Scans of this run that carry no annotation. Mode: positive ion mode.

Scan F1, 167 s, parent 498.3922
|MZ|Relative intensity|
|---|---|
|455.3501|45|
|454.3440|264|
|453.3415|1000|
|436.3369|66|
|435.3327|287|
|322.2480|121|
|228.1597|40|
|227.1788|30|
|226.1908|33|
|209.1649|78|

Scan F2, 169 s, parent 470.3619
|MZ|Relative intensity|
|---|---|
|454.3510|243|
|453.3398|1000|
|436.3325|69|
|435.3318|429|
|322.2539|116|
|318.0653|57|
|228.1533|73|
|209.1656|82|
|191.0912|87|
|100.0735|51|

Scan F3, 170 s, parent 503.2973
|MZ|Relative intensity|
|---|---|
|501.6039|362|
|501.4787|338|
|487.2759|406|
|354.2299|261|
|321.1685|376|
|239.0488|272|
|219.1392|316|
|177.1103|409|
|133.0863|1000|
|87.0460|440|

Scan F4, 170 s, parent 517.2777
|MZ|Relative intensity|
|---|---|
|517.2847|806|
|503.3058|711|
|501.2621|521|
|455.2425|354|
|395.2343|237|
|279.1421|313|
|221.1494|291|
|191.1012|422|
|103.0398|1000|
|89.0616|886|

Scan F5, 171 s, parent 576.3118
|MZ|Relative intensity|
|---|---|
|532.2621|202|
|531.2625|547|
|517.2282|1000|
|323.1098|223|
|235.1247|174|
|207.1210|178|
|177.1142|211|
|147.0664|215|
|103.0393|319|
|99.0344|183|

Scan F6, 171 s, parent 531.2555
|MZ|Relative intensity|
|---|---|
|517.2860|306|
|514.3247|307|
|485.2640|608|
|367.2011|301|
|323.1737|450|
|279.1444|374|
|235.1232|621|
|191.0893|582|
|147.0667|490|
|103.0408|1000|

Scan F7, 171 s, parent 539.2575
|MZ|Relative intensity|
|---|---|
|537.3098|1000|
|536.2969|330|
|515.0037|351|
|503.2137|388|
|454.2478|299|
|384.1314|529|
|349.1071|306|
|273.9386|323|
|170.0569|364|
|169.0828|278|

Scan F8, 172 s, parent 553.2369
|MZ|Relative intensity|
|---|---|
|550.2742|146|
|496.2388|278|
|495.2438|1000|
|437.2337|424|
|360.1972|239|
|351.1385|152|
|327.1574|146|
|316.1746|435|
|257.1454|168|
|141.1118|155|

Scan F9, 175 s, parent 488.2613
|MZ|Relative intensity|
|---|---|
|488.2682|1000|
|471.2477|210|
|453.2289|142|
|425.2374|406|
|395.2285|210|
|367.1985|131|
|246.1689|101|
|133.0853|155|
|131.0701|152|
|103.0395|372|

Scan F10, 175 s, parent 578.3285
|MZ|Relative intensity|
|---|---|
|578.3359|1000|
|576.2880|90|
|575.2834|69|
|562.3143|122|
|561.3124|279|
|279.1440|94|
|235.1224|112|
|147.0639|64|
|103.0389|175|
|87.0447|70|

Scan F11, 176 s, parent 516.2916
|MZ|Relative intensity|
|---|---|
|516.2961|1000|
|505.7215|500|
|457.1839|554|
|431.2019|559|
|322.0887|490|
|299.1154|456|
|251.1075|431|
|197.0857|471|
|133.0890|833|
|103.0380|549|

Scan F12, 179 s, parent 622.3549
|MZ|Relative intensity|
|---|---|
|620.3554|174|
|619.3163|216|
|606.3445|272|
|605.3372|1000|
|235.1130|142|
|191.0963|146|
|177.1110|161|
|147.0665|348|
|133.0867|255|
|103.0404|546|

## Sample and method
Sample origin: Homo sapiens
Mass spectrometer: maXis
Preparation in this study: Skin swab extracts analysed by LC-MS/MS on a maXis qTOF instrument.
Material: skin swab extract
Title: skin swabs
Keywords: skin swabs, lesions
MassIVE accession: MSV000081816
